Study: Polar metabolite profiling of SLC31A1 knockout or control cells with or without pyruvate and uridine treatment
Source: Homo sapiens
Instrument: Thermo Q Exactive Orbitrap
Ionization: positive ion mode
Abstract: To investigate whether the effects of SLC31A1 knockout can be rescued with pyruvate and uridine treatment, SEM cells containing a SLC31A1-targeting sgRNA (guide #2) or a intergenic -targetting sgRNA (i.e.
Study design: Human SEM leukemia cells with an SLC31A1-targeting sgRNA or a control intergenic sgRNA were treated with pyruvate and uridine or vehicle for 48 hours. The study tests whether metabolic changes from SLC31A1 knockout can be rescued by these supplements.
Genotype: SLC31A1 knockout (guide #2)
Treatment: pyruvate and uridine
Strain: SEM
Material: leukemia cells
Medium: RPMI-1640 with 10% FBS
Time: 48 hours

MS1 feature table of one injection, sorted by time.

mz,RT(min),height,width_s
306.081,10.08,1.0e5,86
241.031,10.08,8.2e4,11
315.071,10.08,5.7e4,17
607.100,10.08,5.4e4,11
216.050,10.08,5.3e4,12
234.061,10.08,5.1e4,45
362.082,10.08,4.4e4,17
281.098,10.08,4.3e4,30
294.129,10.08,4.3e4,9
444.134,10.10,2.1e5,68
226.056,10.10,1.3e5,11
386.118,10.10,1.2e5,14
439.019,10.10,1.1e5,12
396.112,10.10,8.7e4,77
235.092,10.10,8.5e4,20
206.066,10.10,8.4e4,48
379.133,10.10,7.5e4,21
381.041,10.10,6.9e4,21
159.186,10.10,6.5e4,232
249.045,10.13,2.6e5,15
296.097,10.13,2.4e5,75
270.058,10.13,1.5e5,11
359.069,10.13,8.7e4,15
349.134,10.13,7.4e4,11
187.071,10.13,7.2e4,15
181.097,10.13,5.9e4,45
171.040,10.13,5.6e4,42
309.226,10.13,5.4e4,132
310.124,10.13,5.2e4,14
161.165,10.13,5.0e4,197
473.131,10.13,4.9e4,39
246.061,10.15,1.6e5,21
335.097,10.15,8.7e4,45
262.103,10.15,8.3e4,33
425.092,10.15,7.3e4,36
137.046,10.15,6.8e4,11
388.144,10.15,6.7e4,27
211.071,10.15,4.7e4,20
523.129,10.15,3.9e4,11
248.124,10.18,2.7e5,17
363.053,10.18,1.7e5,21
204.050,10.18,1.3e5,14
236.076,10.18,1.0e5,65
449.089,10.18,1.0e5,47
349.053,10.18,9.9e4,12
290.098,10.18,7.1e4,27
595.113,10.18,7.0e4,21
404.128,10.18,6.3e4,63
165.051,10.18,5.4e4,20
358.097,10.20,1.9e5,45
188.055,10.20,6.0e4,32
390.063,10.20,4.7e4,20
401.070,10.23,1.4e5,21
284.098,10.23,7.0e4,62
418.096,10.23,6.8e4,61
202.180,10.23,5.3e4,452
262.092,10.23,3.6e4,11
221.077,10.25,1.7e5,15
142.026,10.25,8.3e4,18
250.056,10.25,8.3e4,24
207.061,10.25,6.6e4,56
444.378,10.25,5.4e4,27
182.078,10.25,4.7e4,20
368.080,10.28,1.1e5,51
353.107,10.28,1.0e5,36
332.060,10.28,8.2e4,50
314.134,10.28,7.8e4,83
488.002,10.28,5.3e4,9
314.108,10.30,2.2e5,44
390.102,10.30,1.2e5,45
529.082,10.30,5.8e4,26
416.139,10.30,4.8e4,35
183.076,10.30,3.4e4,6
391.086,10.33,3.6e5,33
172.024,10.33,1.4e5,20
248.087,10.33,8.1e4,17
112.050,10.33,7.4e4,18
216.050,10.33,3.5e4,8
482.113,10.35,6.8e4,24
346.039,10.35,6.1e4,8
327.070,10.38,4.6e4,12
340.122,10.38,4.2e4,15
266.087,10.40,4.4e5,56
335.073,10.40,3.3e5,12
442.118,10.40,1.6e5,60
484.129,10.40,1.2e5,26
360.054,10.40,6.3e4,29
330.064,10.40,4.1e4,11
229.199,10.40,4.1e4,23
294.129,10.40,4.1e4,14
369.052,10.43,3.3e5,14
319.076,10.43,1.9e5,51
348.073,10.43,1.6e5,21
440.102,10.43,8.1e4,35
385.086,10.43,8.0e4,17
387.102,10.43,7.8e4,35
290.146,10.43,5.8e4,9
300.038,10.43,5.5e4,21
183.040,10.43,5.0e4,9
385.027,10.43,4.7e4,9
